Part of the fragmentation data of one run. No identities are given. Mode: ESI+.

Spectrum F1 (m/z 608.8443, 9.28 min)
|#|m/z|intensità|
|---|---|---|
|1|606.417|15|
|2|547.273|17|
|3|539.822|15|
|4|536.217|16|
|5|519.333|14|
|6|499.342|14|
|7|447.915|15|
|8|373.210|16|
|9|357.218|18|
|10|352.289|17|
|11|336.931|37|
|12|336.125|14|
|13|317.205|15|
|14|293.180|18|
|15|268.944|20|
|16|267.258|15|
|17|226.954|18|
|18|200.953|100|
|19|175.116|21|
|20|158.962|17|
|21|142.938|18|
|22|115.036|15|

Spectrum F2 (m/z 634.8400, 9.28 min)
|#|m/z|intensità|
|---|---|---|
|1|632.454|10|
|2|598.423|9|
|3|568.363|8|
|4|517.329|14|
|5|515.345|9|
|6|499.342|12|
|7|460.414|8|
|8|430.895|9|
|9|401.234|11|
|10|362.931|13|
|11|335.192|10|
|12|316.208|9|
|13|309.149|10|
|14|294.940|10|
|15|262.246|14|
|16|226.951|100|
|17|217.045|10|
|18|180.014|9|
|19|164.924|15|
|20|158.963|38|
|21|146.923|9|
|22|135.118|9|

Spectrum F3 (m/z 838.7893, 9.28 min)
|#|m/z|intensità|
|---|---|---|
|1|835.585|33|
|2|770.846|19|
|3|661.302|18|
|4|658.342|18|
|5|643.283|20|
|6|633.398|19|
|7|566.883|18|
|8|515.318|18|
|9|498.896|43|
|10|498.822|19|
|11|465.372|19|
|12|431.954|23|
|13|430.912|100|
|14|399.207|20|
|15|394.331|18|
|16|362.926|80|
|17|336.914|19|
|18|297.929|22|
|19|294.934|19|
|20|226.951|43|
|21|217.115|18|
|22|203.134|20|

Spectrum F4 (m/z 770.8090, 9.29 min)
|#|m/z|intensità|
|---|---|---|
|1|768.471|12|
|2|767.657|11|
|3|767.525|11|
|4|643.440|17|
|5|637.286|12|
|6|633.278|16|
|7|559.365|13|
|8|547.367|11|
|9|431.908|11|
|10|430.918|35|
|11|413.253|11|
|12|380.900|11|
|13|373.264|14|
|14|363.934|12|
|15|362.925|47|
|16|294.938|18|
|17|232.091|12|
|18|230.965|12|
|19|226.952|100|
|20|226.885|14|
|21|215.114|14|
|22|150.125|52|

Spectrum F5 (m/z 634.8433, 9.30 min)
|#|m/z|intensità|
|---|---|---|
|1|517.321|9|
|2|515.353|6|
|3|483.403|7|
|4|463.352|6|
|5|433.158|8|
|6|430.906|7|
|7|393.371|6|
|8|362.919|7|
|9|359.238|6|
|10|338.933|8|
|11|329.250|6|
|12|328.124|6|
|13|299.198|6|
|14|294.937|7|
|15|284.169|8|
|16|271.203|11|
|17|264.914|7|
|18|262.244|7|
|19|226.951|100|
|20|164.922|9|
|21|158.966|12|
|22|144.087|7|

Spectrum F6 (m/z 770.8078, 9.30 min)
|#|m/z|intensità|
|---|---|---|
|1|767.509|12|
|2|701.429|13|
|3|638.283|13|
|4|637.328|13|
|5|637.276|24|
|6|528.337|14|
|7|517.325|14|
|8|504.858|13|
|9|498.359|12|
|10|496.343|13|
|11|430.911|45|
|12|399.211|13|
|13|365.914|13|
|14|362.925|75|
|15|361.855|12|
|16|295.954|13|
|17|294.941|38|
|18|226.952|100|
|19|192.175|14|
|20|158.962|21|
|21|156.098|16|
|22|150.128|43|

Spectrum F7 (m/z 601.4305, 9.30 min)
|#|m/z|intensità|
|---|---|---|
|1|566.305|58|
|2|559.388|47|
|3|522.393|42|
|4|522.342|70|
|5|521.326|100|
|6|520.312|56|
|7|452.272|45|
|8|369.203|60|
|9|347.220|57|
|10|330.207|47|
|11|329.210|57|
|12|326.899|45|
|13|293.153|47|
|14|230.079|64|
|15|226.953|48|
|16|205.161|45|
|17|197.039|45|
|18|185.099|43|
|19|173.134|42|
|20|158.965|62|
|21|125.938|43|
|22|125.126|56|

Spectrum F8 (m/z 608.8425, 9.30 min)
|#|m/z|intensità|
|---|---|---|
|1|439.184|11|
|2|404.933|11|
|3|404.893|11|
|4|383.148|12|
|5|378.913|11|
|6|343.218|11|
|7|336.938|10|
|8|329.120|11|
|9|321.232|13|
|10|311.196|13|
|11|308.257|12|
|12|294.938|10|
|13|274.243|13|
|14|259.161|10|
|15|255.206|9|
|16|226.970|14|
|17|226.947|18|
|18|217.156|11|
|19|200.951|100|
|20|174.956|12|
|21|165.137|11|
|22|126.101|16|

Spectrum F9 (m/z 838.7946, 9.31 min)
|#|m/z|intensità|
|---|---|---|
|1|705.280|19|
|2|660.615|13|
|3|634.896|13|
|4|631.301|13|
|5|625.867|16|
|6|566.890|18|
|7|549.268|12|
|8|499.905|20|
|9|498.899|36|
|10|495.343|15|
|11|483.346|13|
|12|431.913|33|
|13|430.913|100|
|14|430.259|15|
|15|363.927|15|
|16|362.923|81|
|17|349.935|15|
|18|325.149|14|
|19|294.937|23|
|20|227.953|13|
|21|226.953|84|
|22|165.129|14|

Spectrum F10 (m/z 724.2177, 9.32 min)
|#|m/z|intensità|
|---|---|---|
|1|722.425|8|
|2|686.240|18|
|3|685.228|75|
|4|684.389|8|
|5|684.311|7|
|6|684.230|42|
|7|683.229|100|
|8|683.020|8|
|9|637.268|10|
|10|628.173|7|
|11|521.241|8|
|12|369.236|7|
|13|344.989|10|
|14|336.928|8|
|15|313.104|7|
|16|307.198|7|
|17|265.967|9|
|18|232.913|7|
|19|226.950|12|
|20|200.951|13|
|21|116.073|8|
|22|106.950|8|

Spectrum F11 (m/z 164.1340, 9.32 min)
|#|m/z|intensità|
|---|---|---|
|1|149.152|9|
|2|149.120|31|
|3|148.113|14|
|4|146.098|10|
|5|143.119|5|
|6|136.104|13|
|7|135.166|5|
|8|135.127|12|
|9|135.104|100|
|10|134.097|58|
|11|121.086|26|
|12|120.073|7|
|13|120.052|9|
|14|119.066|11|
|15|116.056|13|
|16|107.069|11|

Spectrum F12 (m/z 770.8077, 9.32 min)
|#|m/z|intensità|
|---|---|---|
|1|768.490|21|
|2|705.282|20|
|3|701.867|24|
|4|638.291|20|
|5|637.276|45|
|6|635.310|15|
|7|635.250|16|
|8|633.295|17|
|9|498.892|27|
|10|437.292|18|
|11|430.907|20|
|12|413.292|15|
|13|362.929|59|
|14|323.206|15|
|15|303.037|15|
|16|300.996|15|
|17|294.934|45|
|18|243.944|15|
|19|227.955|19|
|20|226.949|100|
|21|200.946|18|
|22|150.122|17|

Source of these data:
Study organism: Scleractinia
Mass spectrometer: maXis
Preparation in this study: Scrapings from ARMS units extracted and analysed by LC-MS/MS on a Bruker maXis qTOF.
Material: ARMS unit scrapings
Method: maXis qTOF LC-MS
Setting: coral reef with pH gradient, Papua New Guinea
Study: Papua New Guinea pH gradient ARMS
Repository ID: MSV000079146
